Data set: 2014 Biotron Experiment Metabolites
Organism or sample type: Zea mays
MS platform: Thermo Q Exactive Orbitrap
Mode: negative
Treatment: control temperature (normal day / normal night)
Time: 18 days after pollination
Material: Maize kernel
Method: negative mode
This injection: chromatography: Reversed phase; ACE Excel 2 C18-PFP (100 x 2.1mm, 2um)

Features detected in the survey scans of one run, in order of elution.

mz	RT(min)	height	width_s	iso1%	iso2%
412.969	2.38	4.3e4	9	-	-
266.944	2.38	3.9e4	7	-	-
397.036	2.38	3.0e5	8	14	-
260.934	2.39	6.6e4	13	-	-
223.956	2.39	5.9e4	11	-	-
406.952	2.39	5.1e4	9	-	-
214.948	2.39	3.9e4	9	-	-
134.993	2.39	3.8e4	6	-	-
139.001	2.40	4.2e5	13	-	-
236.969	2.40	2.0e5	11	-	-
369.005	2.40	1.7e5	9	-	-
390.987	2.40	9.2e4	10	-	-
384.970	2.40	6.6e4	9	-	-
334.956	2.40	6.4e4	7	-	-
226.949	2.40	5.1e4	8	-	-
362.988	2.40	4.8e4	7	-	-
320.002	2.40	4.7e4	7	-	-
226.995	2.40	4.4e4	11	-	-
273.001	2.40	4.3e4	9	-	-
290.923	2.40	4.2e4	6	-	-
197.956	2.40	3.8e4	5	-	-
310.947	2.40	2.1e5	9	-	-
434.983	2.40	1.9e5	8	-	-
325.015	2.40	1.7e5	10	-	-
413.000	2.40	1.3e5	9	-	-
391.020	2.40	1.2e5	8	11	-
222.956	2.40	7.0e4	11	-	-
198.957	2.40	3.8e4	9	-	-
288.965	2.41	2.3e5	9	11	-
318.955	2.41	2.2e5	9	16	-
259.003	2.41	5.4e4	6	-	-
420.994	2.41	4.4e4	8	-	-
392.952	2.41	3.3e4	4	-	-
318.998	2.41	3.3e5	10	-	-
362.963	2.41	1.1e5	13	-	-
378.935	2.41	6.8e4	12	-	-
458.964	2.41	6.1e4	9	-	-
574.991	2.41	3.7e4	1	-	-
127.004	2.41	3.4e4	6	-	-
441.000	2.42	1.3e5	9	-	-
376.987	2.42	9.0e4	10	-	-
386.942	2.42	7.7e4	9	-	-
398.968	2.42	6.1e4	9	-	-
450.956	2.42	4.8e4	8	-	-
316.983	2.42	3.7e4	5	-	-
281.014	2.42	3.4e4	5	-	-
78.958	2.42	3.3e4	2	-	-
419.018	2.42	1.4e5	9	-	-
356.938	2.42	5.5e4	10	-	-
358.949	2.42	4.1e4	4	-	-
268.942	2.42	4.1e4	4	-	-
91.013	2.42	3.4e4	35	-	-
111.009	2.43	1.3e5	13	-	-
117.047	2.43	9.4e4	3	-	-
456.965	2.43	6.4e4	10	-	-
172.954	2.43	6.3e4	11	-	-
206.915	2.43	5.4e4	12	-	-
256.971	2.43	5.2e4	12	-	-
117.052	2.44	1.7e5	3	-	-
258.960	2.44	1.4e5	16	-	-
173.009	2.45	2.3e5	21	-	-
368.979	2.45	1.3e5	13	-	-
116.987	2.45	1.2e5	2	-	-
196.960	2.45	9.9e4	18	-	-
103.040	2.45	8.0e4	12	-	-
117.039	2.45	5.6e4	3	-	-
201.975	2.45	5.3e4	14	-	-
318.966	2.45	3.8e4	14	-	-
430.949	2.46	5.0e4	13	-	-
252.994	2.46	1.5e5	15	-	-
336.946	2.46	1.4e5	21	-	-
275.979	2.46	3.8e4	7	-	-
96.960	2.47	2.5e5	3	-	-
117.053	2.48	1.4e5	4	-	-
352.919	2.48	5.1e4	11	-	-
264.947	2.48	4.8e4	13	-	-
274.976	2.49	4.0e5	21	-	-
342.964	2.49	1.1e5	15	-	-
360.926	2.50	5.1e4	18	-	-
117.052	2.50	6.0e4	4	-	-
404.933	2.51	4.9e4	13	-	-
117.151	2.51	4.3e4	6	-	-
127.004	2.52	3.4e4	7	-	-
111.009	2.52	7.9e4	2	-	-
113.024	2.53	1.7e5	166	-	-
259.007	2.54	5.9e4	15	-	-
410.950	2.54	3.7e4	13	-	-
117.033	2.57	4.3e4	6	-	-
455.102	2.58	4.9e4	41	-	-
96.960	2.58	2.7e5	21	-	-
111.009	2.59	8.4e4	6	-	-
388.117	2.60	3.3e4	35	-	-
284.025	2.61	5.0e4	12	-	-
197.963	2.61	4.1e4	14	-	-
276.017	2.61	4.9e4	10	-	-
151.026	2.62	3.8e5	12	-	-
189.040	2.64	5.5e4	16	-	-
219.013	2.69	4.9e4	14	-	-
85.004	2.69	3.3e4	48	-	-
111.009	2.71	7.4e4	4	-	-
